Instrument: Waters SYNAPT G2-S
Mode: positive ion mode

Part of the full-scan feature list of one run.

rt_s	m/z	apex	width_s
885	135.925	2.2e2	3
886	187.146	4.5e2	1
886	133.928	3.2e2	2
886	205.157	2.1e2	4
886	104.008	3.1e2	3
887	285.091	2.3e2	2
887	245.148	3.1e2	2
888	187.146	3.9e2	1
888	100.956	2.7e2	2
888	126.970	3.8e2	3
888	125.985	4.2e2	1
890	171.147	2.9e2	4
890	329.308	2.6e2	2
890	99.511	2.6e2	1
891	355.255	2.4e2	1
891	279.093	2.2e2	5
893	279.089	4.1e2	5
893	141.958	2.8e2	2
893	97.969	2.6e2	4
893	411.014	2.4e2	2
894	133.929	2.8e2	2
894	142.965	2.5e2	1
894	104.008	2.5e2	1
895	187.146	4.1e2	2
895	97.968	3.2e2	2
895	141.958	2.5e2	2
895	136.061	2.2e2	2
896	350.251	2.6e2	1
896	187.144	3.4e2	1
896	170.094	2.2e2	2
897	104.008	2.8e2	2
897	279.089	3.4e2	5
898	245.149	3.5e2	2
898	100.956	3.0e2	1
899	97.968	3.5e2	2
899	131.929	2.2e2	2
900	125.985	3.6e2	3
900	126.971	2.8e2	2
901	141.958	2.1e2	2
901	313.325	2.6e2	2
902	104.007	3.4e2	2
902	141.982	2.2e2	1
902	133.929	3.2e2	2
902	126.970	2.9e2	4
904	171.149	2.8e2	1
904	245.148	3.4e2	3
904	115.957	3.2e2	3
904	133.063	2.7e2	2
904	411.016	2.3e2	4
904	136.061	2.2e2	4
906	141.982	2.8e2	4
906	125.986	3.4e2	2
906	97.968	3.0e2	6
907	171.149	2.7e2	1
907	131.949	2.4e2	1
907	307.185	2.7e2	4
909	279.086	2.8e2	2
909	194.118	2.2e2	4
910	446.160	2.4e2	2
910	472.265	2.3e2	4
911	408.169	3.6e2	4
911	181.121	3.2e2	3
911	163.146	2.9e2	2
911	207.117	4.6e2	2
911	447.212	4.0e2	2
911	198.114	3.4e2	4
911	202.165	2.1e2	3
911	356.266	3.4e2	3
911	322.261	2.9e2	2
911	600.093	2.8e2	2
911	433.246	2.3e2	1
912	181.120	4.7e2	3
912	824.524	4.5e2	2
912	838.494	4.2e2	3
912	464.173	4.1e2	4
912	235.166	3.0e2	4
912	227.632	2.8e2	6
912	221.151	5.2e2	4
912	1177.868	4.8e2	2
912	135.115	4.8e2	5
912	261.182	4.5e2	3
912	105.069	4.3e2	2
912	249.180	3.9e2	2
912	121.100	3.6e2	3
912	216.124	3.2e2	2
912	804.552	3.0e2	2
912	133.061	3.0e2	1
912	490.238	2.7e2	3
912	91.054	2.6e2	2
912	393.306	2.2e2	2
912	289.212	5.0e2	4
912	145.099	4.6e2	2
912	467.218	4.2e2	2
912	411.189	3.5e2	2
912	812.035	3.1e2	2
912	768.566	2.8e2	3
912	107.085	2.3e2	4
912	167.105	2.2e2	3
912	239.178	2.2e2	1
912	129.069	2.1e2	2
912	149.131	5.3e2	4
912	393.295	5.2e2	3
912	195.136	4.8e2	4
912	449.216	4.0e2	3
912	436.247	3.1e2	5
912	185.130	2.9e2	2
912	372.321	2.2e2	2
913	203.179	3.8e2	2
913	301.213	3.4e2	3
913	750.558	3.2e2	4
913	749.568	4.8e2	1
913	257.223	4.7e2	5
913	473.233	3.9e2	4
913	429.200	3.9e2	4
913	119.085	3.3e2	3
913	426.181	2.8e2	2
913	177.124	2.6e2	3
913	193.120	2.6e2	3
913	910.439	2.6e2	3
913	173.130	2.5e2	4
913	81.070	3.5e2	1
913	910.446	3.3e2	1
913	118.064	3.2e2	5
913	446.161	3.1e2	2
913	115.053	3.0e2	4
913	469.221	2.7e2	4
913	157.100	2.6e2	3
913	1177.880	2.3e2	1
913	531.163	2.2e2	5
913	207.135	4.1e2	3
913	133.100	4.0e2	2
913	276.201	3.3e2	4
913	207.120	3.2e2	4
913	211.147	2.4e2	2
913	767.557	2.1e2	1
913	217.192	2.1e2	4
913	395.222	3.8e2	3
913	478.251	3.4e2	5
913	466.169	2.8e2	3
913	488.237	2.6e2	1
913	876.472	2.4e2	2
913	451.214	2.3e2	2
914	159.116	3.4e2	2
914	171.147	2.8e2	2
914	285.202	2.2e2	2
914	356.271	2.3e2	2
914	449.211	2.3e2	1
915	489.202	2.2e2	1
916	105.033	2.6e2	2
916	307.184	3.8e2	2
916	126.970	3.2e2	2
916	371.327	3.0e2	1
916	179.063	2.2e2	2
916	115.956	2.5e2	2
916	142.965	2.5e2	5
917	105.032	2.9e2	1
917	104.008	3.0e2	5
917	131.929	2.3e2	1
918	313.324	2.2e2	4
918	214.915	2.1e2	4
920	268.259	2.2e2	4
921	141.958	2.8e2	1
921	338.102	2.8e2	2
921	161.094	2.6e2	1
921	171.146	2.6e2	2
921	411.018	2.2e2	3
922	97.968	3.3e2	2
922	194.116	2.4e2	2
923	105.032	3.5e2	6
923	187.144	2.1e2	3
923	313.328	2.1e2	2
923	279.090	3.8e2	3
923	125.985	3.2e2	8
924	126.970	4.4e2	5
925	99.512	2.2e2	2
925	141.982	3.1e2	1
925	307.184	4.9e2	8
925	595.309	2.6e2	2
926	125.986	4.2e2	4
926	100.956	3.3e2	3
926	350.250	2.5e2	3
927	141.958	2.3e2	2
927	187.125	2.4e2	1
927	321.124	3.3e2	2
928	321.129	4.4e2	2
928	370.277	2.8e2	4
928	104.008	2.8e2	2
928	387.283	4.9e2	4
929	313.326	3.0e2	1
929	175.131	2.4e2	2
929	151.038	2.6e2	1
929	125.986	5.0e2	1
930	171.147	3.0e2	2
931	354.282	3.1e2	7
931	97.968	2.8e2	3
931	141.982	3.4e2	3
933	170.094	2.9e2	3
933	103.955	2.3e2	3
934	244.224	3.2e2	4
935	133.929	3.1e2	2
